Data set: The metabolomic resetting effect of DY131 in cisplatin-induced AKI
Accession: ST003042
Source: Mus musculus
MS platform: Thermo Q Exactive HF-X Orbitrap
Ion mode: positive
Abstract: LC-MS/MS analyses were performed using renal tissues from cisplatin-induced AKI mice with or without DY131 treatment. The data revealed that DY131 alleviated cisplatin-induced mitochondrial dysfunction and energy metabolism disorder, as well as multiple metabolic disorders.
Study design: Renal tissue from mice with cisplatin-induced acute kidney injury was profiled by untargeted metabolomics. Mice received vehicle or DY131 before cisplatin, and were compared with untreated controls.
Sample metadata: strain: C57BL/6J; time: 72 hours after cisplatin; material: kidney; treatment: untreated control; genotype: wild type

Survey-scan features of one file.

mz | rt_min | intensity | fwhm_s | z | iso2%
550.4 | 3.64 | 9.3e5 | 5 | - | -
524.4 | 3.65 | 4.4e7 | 4 | - | -
836.5 | 3.65 | 2.0e6 | 6 | 1 | 21
538.4 | 3.65 | 1.2e6 | 5 | - | -
494.3 | 3.65 | 6.4e5 | 5 | - | -
812.5 | 3.67 | 5.4e6 | 6 | 1 | 15
438.3 | 3.67 | 1.1e6 | 5 | 1 | -
810.5 | 3.67 | 5.4e5 | 7 | - | -
548.4 | 3.67 | 4.7e5 | 5 | - | -
525.4 | 3.68 | 2.6e7 | 5 | 1 | -
522.4 | 3.68 | 1.8e7 | 5 | 1 | -
784.5 | 3.68 | 1.7e6 | 6 | 1 | 13
808.5 | 3.68 | 1.1e6 | 6 | 1 | -
510.4 | 3.70 | 3.0e6 | 4 | 1 | -
520.3 | 3.71 | 1.2e7 | 4 | 1 | -
496.3 | 3.73 | 1.6e8 | 5 | 1 | 5
991.7 | 3.73 | 2.5e6 | 4 | 1 | -
518.3 | 3.73 | 1.7e6 | 5 | - | -
442.4 | 3.73 | 8.6e5 | 5 | - | -
496.5 | 3.73 | 7.7e5 | 4 | - | -
788.5 | 3.73 | 7.6e5 | 6 | 1 | -
104.1 | 3.73 | 6.0e5 | 19 | - | -
508.4 | 3.74 | 2.1e6 | 4 | 1 | -
534.3 | 3.74 | 7.5e5 | 5 | - | -
502.3 | 3.76 | 2.7e6 | 5 | 1 | 11
494.3 | 3.76 | 1.6e6 | 5 | - | -
440.3 | 3.76 | 6.0e5 | 4 | - | -
146.1 | 3.77 | 5.8e6 | 5 | 1 | 9
480.3 | 3.77 | 3.1e6 | 5 | - | -
416.3 | 3.77 | 6.8e5 | 4 | - | -
87.0 | 3.77 | 4.0e5 | 5 | - | -
482.4 | 3.79 | 1.8e7 | 4 | 1 | -
414.3 | 3.79 | 4.4e5 | 4 | - | -
478.3 | 3.80 | 5.3e5 | 10 | - | -
468.3 | 3.80 | 5.0e5 | 5 | 1 | -
454.3 | 3.82 | 3.4e6 | 4 | 1 | -
111.1 | 3.85 | 9.3e5 | 11 | - | -
136.1 | 3.86 | 2.0e7 | 11 | - | -
526.4 | 3.89 | 4.6e5 | 5 | 1 | -
275.1 | 3.91 | 2.6e6 | 5 | - | -
